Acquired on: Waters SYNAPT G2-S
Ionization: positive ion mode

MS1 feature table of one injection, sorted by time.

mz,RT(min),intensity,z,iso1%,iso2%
157.077,9.54,4.1e2,-,-,-
181.103,9.54,3.2e2,-,-,-
429.249,9.54,1.6e2,-,-,-
331.192,9.56,3.6e2,-,-,-
135.074,9.56,3.0e2,-,-,-
239.158,9.56,2.8e2,-,-,-
203.101,9.56,2.1e2,-,-,-
225.106,9.56,1.7e2,-,-,-
149.090,9.56,1.6e2,-,-,-
193.117,9.56,1.6e2,-,-,-
173.128,9.56,1.2e2,-,-,-
331.214,9.56,1.1e2,-,-,-
124.958,9.58,4.6e2,-,-,-
199.175,9.58,3.8e2,-,-,-
315.179,9.58,2.5e2,-,-,-
237.107,9.58,2.0e2,-,-,-
413.144,9.58,1.9e2,-,-,-
295.189,9.58,1.9e2,-,-,-
158.091,9.58,1.8e2,-,-,-
135.110,9.58,1.7e2,-,-,-
161.007,9.58,1.5e2,-,-,-
185.111,9.61,2.7e2,-,-,-
299.146,9.61,2.7e2,-,-,-
109.962,9.61,1.8e2,-,-,-
189.088,9.61,1.6e2,-,-,-
142.980,9.61,1.4e2,-,-,-
461.182,9.63,2.5e2,-,-,-
213.886,9.63,2.4e2,-,-,-
299.125,9.63,2.2e2,-,-,-
209.923,9.63,1.5e2,-,-,-
147.110,9.63,1.4e2,-,-,-
265.139,9.63,1.3e2,-,-,-
453.195,9.64,3.5e2,-,-,-
261.147,9.64,3.1e2,-,-,-
500.391,9.64,2.4e2,-,-,-
145.095,9.64,2.3e2,-,-,-
268.909,9.64,2.0e2,-,-,-
318.154,9.64,1.7e2,-,-,-
163.106,9.64,1.6e2,-,-,-
251.122,9.64,1.3e2,-,-,-
